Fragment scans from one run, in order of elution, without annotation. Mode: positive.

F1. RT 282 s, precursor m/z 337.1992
337.1985 100
319.1894 38
273.1849 21
95.0857 13
107.0853 11
245.1902 10
121.1008 10
255.1740 10
93.0698 9
301.2156 9

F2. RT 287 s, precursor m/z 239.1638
239.1619 100
181.1223 97
93.0699 29
135.1168 29
121.1012 23
221.1533 21
125.0597 21
109.1012 20
161.1325 19
107.0855 18

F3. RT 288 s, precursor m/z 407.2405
407.2463 100
109.1010 4
255.0905 4
105.0703 3
95.0858 3
81.0702 3
67.0546 3
151.1114 3
97.1011 3
165.1266 2

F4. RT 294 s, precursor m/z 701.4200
353.2299 100
371.1825 53
369.1988 25
121.0287 6
354.2357 6
353.2701 4

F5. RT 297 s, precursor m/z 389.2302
389.2306 100
371.2229 5
371.1789 2
345.2025 2
95.0857 2
347.1849 2
137.0596 2
109.1010 2
119.0855 2
353.1790 2

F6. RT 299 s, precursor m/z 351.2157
351.2143 100
233.1536 74
287.2001 38
269.1897 30
305.2106 22
333.2054 21
121.1011 19
173.1323 19
289.1794 18
215.1430 18

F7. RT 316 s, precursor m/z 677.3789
379.1853 100
361.1746 84
362.1782 12
360.1623 11
380.1877 11
359.1587 9

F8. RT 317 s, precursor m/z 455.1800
373.1304 100
116.9718 57
309.1140 27
391.1412 18
432.1651 16
374.1339 12
327.1254 10
81.0700 9
307.0980 9
355.1220 8

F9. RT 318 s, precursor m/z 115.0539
115.0542 100
74.9378 81
92.9481 28
57.9352 8
72.9374 7
56.9653 7
69.0701 6
73.9299 5

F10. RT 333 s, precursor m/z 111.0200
88.0043 100
97.0095 60
89.0019 18
98.0071 12
87.0040 12
55.0547 5
69.0702 4

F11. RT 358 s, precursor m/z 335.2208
335.2194 100
201.1638 67
89.0597 33
159.1170 33
213.1638 22
271.2051 21
81.0701 19
59.0496 17
253.1953 15
109.1012 14

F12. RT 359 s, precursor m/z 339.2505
339.2508 100
321.1823 29
322.1855 3
95.0854 2
109.1012 1

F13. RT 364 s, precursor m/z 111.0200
88.0043 100
97.0096 56
89.0020 16
87.0040 9
98.0071 8

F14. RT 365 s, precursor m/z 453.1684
343.1206 100
366.1366 17
338.1415 11
344.1243 8
323.1057 7
325.1089 6
384.1459 6
341.1039 5

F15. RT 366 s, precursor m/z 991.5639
361.1751 100
359.1595 60
362.1786 12
360.1630 11

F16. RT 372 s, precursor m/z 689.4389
341.2086 100
323.1975 41
371.2195 34
342.2116 10
389.2288 9
109.1012 5
391.1417 5
339.1942 4

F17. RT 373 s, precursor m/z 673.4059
355.1863 100
356.1892 16
363.1940 12
357.2035 8
361.1766 7
109.1013 5
341.2082 4
354.1742 4
95.0854 4

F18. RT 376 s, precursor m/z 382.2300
323.1979 100
341.2087 46
324.2014 13
109.1011 5
342.2122 5

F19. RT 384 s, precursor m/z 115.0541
74.9378 100
115.0543 51
92.9482 34
57.9352 12
73.9301 6
71.0294 6
110.9588 5
86.0602 4

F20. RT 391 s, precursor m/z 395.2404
395.2399 100
95.0858 4
109.1015 4
113.0966 4
121.1016 4
81.0703 3
133.1020 3
119.0859 2
377.2614 2
163.1476 2

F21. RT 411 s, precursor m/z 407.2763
407.2766 100
109.1009 11
151.1121 8
95.0854 8
265.3166 7
336.8374 7
133.1011 6
226.8344 6
71.0859 6
83.0544 6

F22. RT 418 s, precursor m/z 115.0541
115.0543 100
74.9378 55
92.9482 23
57.9353 6
86.0603 3
73.9300 3
110.9589 3

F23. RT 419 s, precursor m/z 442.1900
118.9674 100
359.1318 39
360.1349 39
418.1693 24
419.1714 23
312.1100 18
120.9648 17
313.1236 15
311.1112 15
377.1429 14

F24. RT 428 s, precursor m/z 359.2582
319.2240 100
359.2579 69
303.1952 24
137.0600 4

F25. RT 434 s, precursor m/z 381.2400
381.2400 100
81.0700 6
67.0546 6
372.0857 5
141.1295 4
109.1019 4
93.0700 4
76.0986 4
139.8463 4
71.0860 4

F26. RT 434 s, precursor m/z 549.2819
549.2853 100
109.1014 13
213.8335 7
52.9009 6

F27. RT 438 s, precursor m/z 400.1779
313.1457 100
270.0910 31
311.1313 27
359.1517 26
377.1637 22
315.1605 18
210.0194 11
196.0393 11
195.0319 10
309.1148 7

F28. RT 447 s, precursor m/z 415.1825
347.1959 100
90.9766 32
348.1999 11

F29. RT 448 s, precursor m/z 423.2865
355.2221 100
395.2110 15
356.2256 13
167.0703 12
107.0856 5
377.1989 4

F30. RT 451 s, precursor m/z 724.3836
381.1336 100
395.1139 53
377.1019 47
396.0820 40
394.0691 33
382.1378 13
379.1184 11
398.0990 10
333.1109 9
378.1064 9

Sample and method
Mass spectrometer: Q Exactive
Study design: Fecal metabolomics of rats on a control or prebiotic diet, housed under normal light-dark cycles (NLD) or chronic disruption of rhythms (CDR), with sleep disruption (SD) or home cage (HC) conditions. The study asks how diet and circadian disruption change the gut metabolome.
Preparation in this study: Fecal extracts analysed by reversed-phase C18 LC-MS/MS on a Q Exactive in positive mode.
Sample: run type: medium control
Title: ONR Primary - Rat - fecal
MassIVE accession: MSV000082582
